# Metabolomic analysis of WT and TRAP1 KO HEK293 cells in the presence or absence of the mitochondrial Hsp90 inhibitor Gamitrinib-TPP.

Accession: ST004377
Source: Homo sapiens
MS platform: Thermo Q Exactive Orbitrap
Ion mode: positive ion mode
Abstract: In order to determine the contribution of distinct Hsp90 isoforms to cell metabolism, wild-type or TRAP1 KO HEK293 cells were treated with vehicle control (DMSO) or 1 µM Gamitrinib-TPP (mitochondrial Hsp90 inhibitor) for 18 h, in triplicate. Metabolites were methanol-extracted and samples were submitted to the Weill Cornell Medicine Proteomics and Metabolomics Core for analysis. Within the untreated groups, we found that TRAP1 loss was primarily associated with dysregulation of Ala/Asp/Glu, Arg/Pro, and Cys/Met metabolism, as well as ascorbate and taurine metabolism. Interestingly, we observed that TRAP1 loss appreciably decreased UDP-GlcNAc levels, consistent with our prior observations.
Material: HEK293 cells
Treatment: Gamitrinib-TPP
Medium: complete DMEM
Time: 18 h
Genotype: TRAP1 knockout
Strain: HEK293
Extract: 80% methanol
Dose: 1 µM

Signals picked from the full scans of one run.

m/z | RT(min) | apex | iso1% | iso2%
260.053 | 12.18 | 4.9e4 | - | -
222.005 | 12.18 | 3.4e4 | - | -
268.103 | 12.18 | 3.0e4 | - | -
238.967 | 12.18 | 2.3e4 | - | -
400.887 | 12.18 | 2.2e4 | - | -
282.035 | 12.18 | 1.9e4 | - | -
86.024 | 12.18 | 1.7e4 | - | -
298.101 | 12.20 | 5.4e4 | - | -
290.146 | 12.20 | 5.0e4 | - | -
224.053 | 12.20 | 2.9e4 | - | -
272.980 | 12.20 | 2.5e4 | - | -
294.962 | 12.20 | 2.4e4 | - | -
320.958 | 12.20 | 2.3e4 | - | -
232.959 | 12.20 | 2.2e4 | - | -
140.011 | 12.20 | 1.5e4 | - | -
242.001 | 12.22 | 1.4e5 | - | -
277.139 | 12.22 | 7.8e4 | - | -
195.003 | 12.22 | 7.4e4 | - | -
202.071 | 12.22 | 3.4e4 | - | -
166.051 | 12.22 | 3.3e4 | - | -
257.975 | 12.22 | 3.3e4 | - | -
277.046 | 12.22 | 2.9e4 | - | -
277.978 | 12.22 | 2.4e4 | - | -
302.063 | 12.22 | 2.3e4 | - | -
299.960 | 12.22 | 2.2e4 | - | -
298.977 | 12.22 | 1.9e4 | - | -
403.085 | 12.22 | 1.9e4 | - | -
299.121 | 12.22 | 1.6e4 | - | -
125.082 | 12.22 | 1.6e4 | - | -
139.075 | 12.22 | 1.5e4 | - | -
114.095 | 12.22 | 1.5e4 | - | -
173.021 | 12.25 | 2.5e5 | - | -
235.993 | 12.25 | 1.6e5 | - | -
255.064 | 12.25 | 1.1e5 | - | -
417.049 | 12.25 | 9.8e4 | - | -
239.069 | 12.25 | 6.5e4 | - | -
231.041 | 12.25 | 4.5e4 | - | -
392.032 | 12.25 | 4.0e4 | - | -
204.134 | 12.25 | 3.6e4 | - | -
439.031 | 12.25 | 2.6e4 | - | -
381.103 | 12.25 | 2.5e4 | - | -
280.028 | 12.25 | 2.3e4 | - | -
193.002 | 12.25 | 2.3e4 | - | -
433.024 | 12.25 | 2.2e4 | - | -
289.020 | 12.25 | 2.1e4 | - | -
190.047 | 12.25 | 2.1e4 | - | -
261.051 | 12.25 | 1.8e4 | - | -
395.067 | 12.27 | 6.8e4 | - | -
142.026 | 12.27 | 6.6e4 | - | -
289.079 | 12.27 | 6.3e4 | - | -
227.064 | 12.27 | 4.0e4 | - | -
247.140 | 12.27 | 2.1e4 | - | -
442.086 | 12.27 | 1.7e4 | - | -
98.071 | 12.27 | 1.5e4 | - | -
209.059 | 12.29 | 2.2e5 | 8 | -
214.011 | 12.29 | 1.4e5 | - | -
267.038 | 12.29 | 1.1e5 | - | -
304.161 | 12.29 | 7.3e4 | - | -
453.037 | 12.29 | 4.8e4 | - | -
100.039 | 12.29 | 3.3e4 | - | -
302.080 | 12.29 | 3.1e4 | - | -
263.028 | 12.29 | 2.4e4 | - | -
267.097 | 12.29 | 2.4e4 | - | -
428.021 | 12.29 | 2.0e4 | - | -
121.086 | 12.29 | 1.8e4 | - | -
431.055 | 12.31 | 1.4e5 | - | -
312.002 | 12.31 | 1.3e5 | - | -
136.048 | 12.31 | 1.3e5 | - | -
187.071 | 12.31 | 7.6e4 | - | -
261.120 | 12.31 | 6.9e4 | - | -
373.085 | 12.31 | 6.2e4 | - | -
191.066 | 12.31 | 5.5e4 | - | -
219.134 | 12.31 | 5.2e4 | - | -
406.038 | 12.31 | 5.1e4 | - | -
227.125 | 12.31 | 4.0e4 | - | -
262.140 | 12.31 | 3.4e4 | - | -
541.109 | 12.31 | 2.1e4 | - | -
293.991 | 12.31 | 2.0e4 | - | -
76.076 | 12.31 | 1.9e4 | - | -
275.978 | 12.31 | 1.6e4 | - | -
173.165 | 12.31 | 1.5e4 | - | -
176.055 | 12.33 | 2.2e5 | - | -
409.073 | 12.33 | 1.5e5 | - | -
256.007 | 12.33 | 7.9e4 | - | -
478.074 | 12.33 | 5.1e4 | - | -
239.063 | 12.33 | 4.1e4 | - | -
174.087 | 12.33 | 2.2e4 | - | -
236.029 | 12.33 | 2.1e4 | - | -
177.075 | 12.33 | 1.8e4 | - | -
156.066 | 12.33 | 1.6e4 | - | -
241.154 | 12.33 | 1.5e4 | - | -
456.092 | 12.35 | 1.4e5 | 12 | -
505.027 | 12.35 | 9.1e4 | - | -
276.155 | 12.35 | 5.7e4 | - | -
223.065 | 12.35 | 5.5e4 | - | -
237.196 | 12.35 | 4.1e4 | - | -
449.032 | 12.35 | 2.9e4 | - | -
280.102 | 12.35 | 2.4e4 | - | -
157.134 | 12.35 | 2.1e4 | - | -
186.185 | 12.35 | 1.9e4 | - | -
102.066 | 12.35 | 1.8e4 | - | -
353.062 | 12.35 | 1.7e4 | - | -
249.999 | 12.37 | 1.7e5 | - | -
508.170 | 12.37 | 7.8e4 | - | -
158.045 | 12.37 | 5.0e4 | - | -
258.109 | 12.37 | 4.9e4 | - | -
508.100 | 12.37 | 3.6e4 | - | -
703.161 | 12.37 | 3.1e4 | - | -
550.578 | 12.37 | 2.8e4 | - | -
174.112 | 12.37 | 2.8e4 | - | -
343.164 | 12.37 | 2.5e4 | - | -
698.052 | 12.37 | 2.4e4 | - | -
216.066 | 12.37 | 2.3e4 | - | -
236.073 | 12.37 | 2.3e4 | - | -
225.135 | 12.37 | 2.0e4 | - | -
235.022 | 12.37 | 1.9e4 | - | -
390.348 | 12.37 | 1.8e4 | - | -
70.455 | 12.37 | 1.7e4 | - | -
645.146 | 12.39 | 1.5e5 | 22 | -
465.110 | 12.39 | 1.2e5 | 21 | -
467.043 | 12.39 | 1.0e5 | - | -
678.078 | 12.39 | 8.0e4 | - | -
224.073 | 12.39 | 7.3e4 | - | -
170.058 | 12.39 | 5.5e4 | - | -
172.116 | 12.39 | 4.9e4 | - | -
212.009 | 12.39 | 3.8e4 | - | -
250.092 | 12.39 | 3.4e4 | - | -
180.102 | 12.39 | 2.9e4 | - | -
869.095 | 12.39 | 2.9e4 | - | -
134.081 | 12.39 | 2.7e4 | - | -
157.097 | 12.39 | 2.7e4 | - | -
145.097 | 12.39 | 2.7e4 | - | -
88.021 | 12.39 | 2.6e4 | - | -
325.043 | 12.39 | 2.5e4 | - | -
127.112 | 12.39 | 2.5e4 | - | -
125.082 | 12.39 | 2.3e4 | - | -
100.051 | 12.39 | 2.3e4 | - | -
730.161 | 12.39 | 1.9e4 | - | -
213.113 | 12.39 | 1.8e4 | - | -
610.184 | 12.39 | 1.7e4 | - | -
867.131 | 12.41 | 2.0e5 | - | -
461.035 | 12.41 | 6.7e4 | - | -
856.181 | 12.41 | 5.1e4 | - | -
889.113 | 12.41 | 4.1e4 | - | -
716.062 | 12.41 | 3.9e4 | - | -
645.105 | 12.41 | 3.3e4 | - | -
878.163 | 12.41 | 3.3e4 | - | -
160.043 | 12.41 | 3.1e4 | - | -
392.287 | 12.41 | 3.0e4 | - | -
164.136 | 12.41 | 2.9e4 | - | -
672.068 | 12.41 | 2.7e4 | - | -
152.022 | 12.41 | 2.7e4 | - | -
185.070 | 12.41 | 2.6e4 | - | -
140.082 | 12.41 | 2.3e4 | - | -
169.097 | 12.41 | 2.2e4 | - | -
247.047 | 12.41 | 2.2e4 | - | -
325.102 | 12.43 | 2.0e5 | - | -
395.109 | 12.43 | 1.5e5 | - | -
676.070 | 12.43 | 5.7e4 | - | -
186.034 | 12.43 | 5.1e4 | - | -
227.060 | 12.43 | 4.6e4 | - | -
150.091 | 12.43 | 4.5e4 | - | -
231.988 | 12.43 | 4.4e4 | - | -
681.179 | 12.43 | 4.3e4 | - | -
133.074 | 12.43 | 3.9e4 | - | -
452.133 | 12.43 | 3.7e4 | - | -
175.053 | 12.43 | 3.6e4 | - | -
264.047 | 12.43 | 3.3e4 | - | -
75.055 | 12.43 | 3.2e4 | - | -
756.638 | 12.43 | 3.1e4 | - | -
244.191 | 12.43 | 3.1e4 | - | -
263.050 | 12.43 | 3.0e4 | - | -
767.130 | 12.43 | 3.0e4 | - | -
70.456 | 12.43 | 2.9e4 | - | -
167.045 | 12.43 | 2.9e4 | - | -
856.141 | 12.43 | 2.7e4 | - | -
650.620 | 12.43 | 2.1e4 | - | -
171.138 | 12.43 | 2.0e4 | - | -
194.032 | 12.45 | 1.7e5 | - | -
343.112 | 12.45 | 1.2e5 | - | -
257.042 | 12.45 | 1.2e5 | - | -
194.085 | 12.45 | 8.3e4 | - | -
275.051 | 12.45 | 6.9e4 | - | -
315.079 | 12.45 | 6.5e4 | - | -
178.053 | 12.45 | 6.4e4 | - | -
199.181 | 12.45 | 4.7e4 | - | -
165.006 | 12.45 | 4.2e4 | - | -
170.117 | 12.45 | 3.6e4 | - | -
223.060 | 12.45 | 3.3e4 | - | -
320.021 | 12.45 | 3.3e4 | - | -
405.068 | 12.45 | 3.2e4 | - | -
274.274 | 12.45 | 3.2e4 | - | -
445.112 | 12.45 | 3.0e4 | - | -
278.087 | 12.45 | 2.6e4 | - | -
337.192 | 12.45 | 2.6e4 | - | -
228.232 | 12.45 | 2.0e4 | - | -
202.123 | 12.45 | 2.0e4 | - | -
519.127 | 12.47 | 1.1e5 | - | -
340.028 | 12.47 | 8.5e4 | - | -
639.072 | 12.47 | 7.7e4 | - | -
